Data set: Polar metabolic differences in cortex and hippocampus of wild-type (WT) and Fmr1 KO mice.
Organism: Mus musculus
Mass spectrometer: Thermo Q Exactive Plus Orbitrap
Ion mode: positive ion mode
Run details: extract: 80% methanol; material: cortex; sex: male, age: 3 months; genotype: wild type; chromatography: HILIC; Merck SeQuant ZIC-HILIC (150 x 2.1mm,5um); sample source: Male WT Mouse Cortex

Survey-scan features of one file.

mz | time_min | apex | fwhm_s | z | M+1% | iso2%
124.076 | 3.97 | 1.1e5 | 19 | - | - | -
144.138 | 3.97 | 9.4e4 | 12 | - | - | -
268.051 | 3.99 | 1.2e5 | 13 | - | - | -
268.140 | 4.01 | 2.3e5 | 14 | - | - | -
150.112 | 4.01 | 1.5e5 | 19 | - | - | -
180.129 | 4.01 | 1.0e5 | 45 | - | - | -
137.068 | 4.01 | 7.8e4 | 42 | - | - | -
183.186 | 4.09 | 5.5e5 | 14 | - | - | -
243.185 | 4.09 | 4.4e5 | 9 | - | - | -
73.077 | 4.09 | 4.0e5 | 9 | - | - | -
213.138 | 4.09 | 2.6e5 | 12 | - | - | -
99.092 | 4.09 | 2.5e5 | 6 | - | - | -
136.056 | 4.09 | 1.7e5 | 36 | - | - | -
129.139 | 4.09 | 1.6e5 | 22 | - | - | -
111.056 | 4.09 | 1.4e5 | 53 | - | - | -
109.076 | 4.09 | 7.7e4 | 17 | - | - | -
95.086 | 4.09 | 6.8e4 | 108 | - | - | -
271.598 | 4.11 | 4.1e5 | 17 | - | - | -
543.186 | 4.11 | 2.6e5 | 23 | - | - | -
489.211 | 4.11 | 9.9e4 | 22 | - | - | -
159.149 | 4.11 | 6.1e4 | 14 | - | - | -
71.012 | 4.11 | 4.8e4 | 7 | - | - | -
137.059 | 4.13 | 5.6e5 | 46 | - | - | -
290.086 | 4.13 | 2.4e5 | 20 | - | - | -
269.160 | 4.13 | 1.3e5 | 24 | - | - | -
257.113 | 4.13 | 1.3e5 | 24 | - | - | -
172.097 | 4.13 | 1.3e5 | 139 | - | - | -
144.138 | 4.13 | 1.1e5 | 9 | - | - | -
162.112 | 4.13 | 1.1e5 | 37 | - | - | -
340.393 | 4.13 | 9.2e4 | 17 | - | - | -
222.116 | 4.13 | 8.8e4 | 24 | - | - | -
196.133 | 4.13 | 7.5e4 | 29 | - | - | -
176.020 | 4.13 | 5.9e4 | 16 | - | - | -
105.070 | 4.13 | 4.8e4 | 7 | - | - | -
88.022 | 4.16 | 4.6e5 | 170 | - | - | -
324.083 | 4.16 | 1.3e5 | 24 | - | - | -
170.117 | 4.16 | 7.6e4 | 56 | - | - | -
179.130 | 4.16 | 5.6e4 | 16 | - | - | -
268.127 | 4.18 | 4.7e5 | 33 | - | - | -
268.075 | 4.18 | 3.9e5 | 9 | - | - | -
268.144 | 4.18 | 3.5e5 | 7 | - | - | -
435.166 | 4.18 | 2.0e5 | 9 | - | - | -
286.958 | 4.18 | 1.1e5 | 107 | - | - | -
280.162 | 4.18 | 1.1e5 | 240 | - | - | -
218.134 | 4.18 | 9.9e4 | 13 | - | - | -
409.271 | 4.18 | 9.4e4 | 7 | - | - | -
450.054 | 4.18 | 8.2e4 | 14 | - | - | -
531.532 | 4.18 | 8.0e4 | 9 | - | - | -
172.112 | 4.21 | 5.2e5 | 6 | - | - | -
112.051 | 4.21 | 3.1e5 | 24 | - | - | -
268.150 | 4.21 | 2.8e5 | 12 | - | - | -
495.200 | 4.21 | 2.3e5 | 27 | - | - | -
160.133 | 4.21 | 2.2e5 | 24 | - | - | -
217.118 | 4.21 | 1.4e5 | 46 | - | - | -
200.143 | 4.21 | 1.2e5 | 10 | - | - | -
109.051 | 4.21 | 1.1e5 | 23 | - | - | -
188.107 | 4.21 | 9.1e4 | 9 | - | - | -
183.095 | 4.21 | 8.9e4 | 13 | - | - | -
191.164 | 4.21 | 8.3e4 | 32 | - | - | -
142.123 | 4.21 | 8.2e4 | 40 | - | - | -
494.204 | 4.21 | 7.4e4 | 6 | - | - | -
98.060 | 4.21 | 7.3e4 | 35 | - | - | -
73.028 | 4.21 | 7.2e4 | 9 | - | - | -
136.112 | 4.21 | 7.1e4 | 22 | - | - | -
366.139 | 4.21 | 6.7e4 | 39 | - | - | -
227.102 | 4.21 | 6.1e4 | 72 | - | - | -
143.081 | 4.21 | 5.5e4 | 40 | - | - | -
81.070 | 4.21 | 5.1e4 | 26 | - | - | -
157.076 | 4.23 | 7.8e4 | 13 | - | - | -
128.954 | 4.25 | 2.0e5 | 37 | - | - | -
260.160 | 4.25 | 1.2e5 | 32 | - | - | -
146.118 | 4.25 | 8.0e4 | 35 | - | - | -
274.165 | 4.25 | 7.9e4 | 23 | - | - | -
119.049 | 4.28 | 1.2e5 | 48 | - | - | -
121.029 | 4.28 | 7.8e4 | 33 | - | - | -
74.061 | 4.30 | 3.7e5 | 17 | - | - | -
278.038 | 4.30 | 1.7e5 | 13 | - | - | -
176.038 | 4.30 | 1.3e5 | 30 | - | - | -
99.056 | 4.30 | 1.1e5 | 55 | - | - | -
181.064 | 4.30 | 1.1e5 | 48 | - | - | -
159.157 | 4.30 | 9.4e4 | 56 | - | - | -
124.076 | 4.30 | 9.4e4 | 40 | - | - | -
154.086 | 4.30 | 7.4e4 | 19 | - | - | -
245.118 | 4.30 | 7.2e4 | 25 | - | - | -
213.123 | 4.30 | 6.1e4 | 23 | - | - | -
222.112 | 4.30 | 5.6e4 | 36 | - | - | -
203.111 | 4.33 | 1.4e5 | 35 | - | - | -
919.992 | 4.33 | 1.2e5 | 27 | - | - | -
203.184 | 4.33 | 4.3e4 | 17 | - | - | -
105.111 | 4.33 | 3.9e4 | 10 | - | - | -
246.114 | 4.35 | 2.3e5 | 37 | - | - | -
191.048 | 4.35 | 2.1e5 | 17 | - | - | -
397.219 | 4.35 | 2.1e5 | 33 | - | - | -
163.075 | 4.35 | 5.3e4 | 65 | - | - | -
220.083 | 4.35 | 5.0e4 | 13 | - | - | -
171.117 | 4.35 | 4.7e4 | 14 | - | - | -
242.175 | 4.35 | 4.6e4 | 16 | - | - | -
280.096 | 4.37 | 5.3e4 | 13 | - | - | -
782.567 | 4.37 | 4.7e4 | 6 | - | - | -
79.022 | 4.37 | 3.7e4 | 13 | - | - | -
126.066 | 4.40 | 3.0e5 | 27 | - | - | -
220.109 | 4.40 | 2.5e5 | 27 | - | - | -
219.134 | 4.40 | 1.2e5 | 46 | - | - | -
234.185 | 4.40 | 6.4e4 | 7 | - | - | -
310.176 | 4.40 | 5.8e4 | 35 | - | - | -
298.096 | 4.40 | 4.8e4 | 26 | - | - | -
164.128 | 4.40 | 4.2e4 | 9 | - | - | -
139.050 | 4.42 | 5.0e5 | 19 | 1 | 7 | -
136.057 | 4.42 | 1.8e5 | 7 | - | - | -
271.092 | 4.42 | 1.0e5 | 23 | - | - | -
230.138 | 4.42 | 9.4e4 | 35 | - | - | -
178.115 | 4.42 | 7.2e4 | 9 | - | - | -
251.200 | 4.42 | 6.2e4 | 38 | - | - | -
138.068 | 4.42 | 5.7e4 | 10 | - | - | -
398.222 | 4.42 | 5.2e4 | 13 | - | - | -
160.901 | 4.42 | 4.8e4 | 23 | - | - | -
153.091 | 4.42 | 3.3e4 | 10 | - | - | -
103.956 | 4.45 | 2.4e5 | 7 | - | - | -
114.055 | 4.45 | 1.1e5 | 9 | - | - | -
172.133 | 4.45 | 5.9e4 | 79 | - | - | -
186.124 | 4.45 | 4.9e4 | 13 | - | - | -
154.123 | 4.45 | 4.4e4 | 13 | - | - | -
133.076 | 4.45 | 4.0e4 | 7 | - | - | -
218.211 | 4.45 | 4.0e4 | 13 | - | - | -
86.060 | 4.47 | 5.2e5 | 13 | - | - | -
324.091 | 4.47 | 1.8e5 | 22 | - | - | -
224.914 | 4.47 | 1.6e5 | 10 | - | - | -
338.341 | 4.47 | 6.5e4 | 66 | - | - | -
122.097 | 4.47 | 6.1e4 | 23 | - | - | -
178.132 | 4.47 | 6.1e4 | 16 | - | - | -
118.123 | 4.47 | 5.8e4 | 16 | - | - | -
128.143 | 4.47 | 5.4e4 | 22 | - | - | -
152.057 | 4.47 | 4.7e4 | 29 | - | - | -
139.075 | 4.47 | 4.0e4 | 10 | - | - | -
90.055 | 4.49 | 4.0e5 | 42 | - | - | -
221.116 | 4.49 | 1.2e5 | 37 | - | - | -
134.027 | 4.49 | 8.7e4 | 23 | - | - | -
172.146 | 4.49 | 4.9e4 | 24 | - | - | -
220.098 | 4.49 | 4.8e4 | 10 | - | - | -
247.118 | 4.49 | 4.0e4 | 10 | - | - | -
195.088 | 4.49 | 3.8e4 | 17 | - | - | -
114.062 | 4.52 | 1.8e5 | 16 | - | - | -
369.149 | 4.52 | 1.1e5 | 27 | - | - | -
212.084 | 4.52 | 9.5e4 | 26 | - | - | -
251.070 | 4.52 | 9.5e4 | 33 | - | - | -
920.494 | 4.52 | 7.7e4 | 22 | - | - | -
218.128 | 4.52 | 7.4e4 | 23 | - | - | -
118.082 | 4.52 | 6.6e4 | 27 | - | - | -
198.185 | 4.52 | 4.8e4 | 17 | - | - | -
82.066 | 4.52 | 4.8e4 | 10 | - | - | -
200.092 | 4.52 | 4.0e4 | 16 | - | - | -
235.075 | 4.52 | 3.4e4 | 19 | - | - | -
290.269 | 4.52 | 3.3e4 | 10 | - | - | -
220.127 | 4.54 | 1.7e5 | 29 | - | - | -
146.081 | 4.54 | 8.7e4 | 58 | - | - | -
123.117 | 4.54 | 3.9e4 | 25 | - | - | -
110.060 | 4.57 | 7.4e4 | 29 | - | - | -
170.093 | 4.57 | 4.6e4 | 16 | - | - | -
214.099 | 4.59 | 1.1e5 | 20 | - | - | -
159.065 | 4.59 | 7.2e4 | 42 | - | - | -
333.176 | 4.59 | 6.4e4 | 14 | - | - | -
114.058 | 4.59 | 6.0e4 | 16 | - | - | -
176.092 | 4.59 | 6.0e4 | 27 | - | - | -
323.095 | 4.59 | 5.3e4 | 14 | - | - | -
97.992 | 4.59 | 4.8e4 | 29 | - | - | -
114.074 | 4.59 | 4.4e4 | 16 | - | - | -
157.170 | 4.62 | 2.3e5 | 55 | - | - | -
258.074 | 4.62 | 2.2e5 | 25 | - | - | -
100.040 | 4.62 | 6.7e4 | 39 | - | - | -
124.040 | 4.62 | 5.8e4 | 30 | - | - | -
183.101 | 4.62 | 4.3e4 | 29 | - | - | -
227.125 | 4.64 | 3.9e5 | 13 | - | - | -
530.530 | 4.64 | 3.2e5 | 10 | - | - | -
115.087 | 4.64 | 2.7e5 | 19 | - | - | -
143.118 | 4.64 | 2.6e5 | 6 | - | - | -
243.185 | 4.64 | 2.6e5 | 9 | - | - | -
131.064 | 4.64 | 2.1e5 | 9 | - | - | -
156.042 | 4.64 | 1.9e5 | 13 | - | - | -
198.128 | 4.64 | 1.6e5 | 9 | - | - | -
136.048 | 4.64 | 1.5e5 | 14 | - | - | -
101.108 | 4.64 | 1.3e5 | 20 | - | - | -
133.076 | 4.64 | 1.2e5 | 9 | - | - | -
188.107 | 4.64 | 8.1e4 | 13 | - | - | -
548.539 | 4.64 | 7.1e4 | 30 | - | - | -
272.185 | 4.64 | 5.0e4 | 10 | - | - | -
187.107 | 4.64 | 4.9e4 | 16 | - | - | -
274.274 | 4.64 | 3.9e4 | 23 | - | - | -
245.149 | 4.66 | 4.7e5 | 40 | 1 | 15 | -
115.063 | 4.66 | 4.5e5 | 20 | - | - | -
72.081 | 4.66 | 4.2e5 | 72 | - | - | -
325.154 | 4.66 | 1.6e5 | 16 | - | - | -
231.170 | 4.66 | 1.3e5 | 26 | - | - | -
180.138 | 4.66 | 6.8e4 | 30 | - | - | -
278.247 | 4.66 | 4.9e4 | 48 | - | - | -
208.133 | 4.66 | 4.2e4 | 25 | - | - | -
138.103 | 4.69 | 9.5e4 | 19 | - | - | -
253.216 | 4.69 | 5.6e4 | 49 | - | - | -
152.022 | 4.69 | 5.3e4 | 10 | - | - | -
210.028 | 4.69 | 4.1e4 | 13 | - | - | -
210.050 | 4.71 | 2.1e5 | 26 | - | - | -
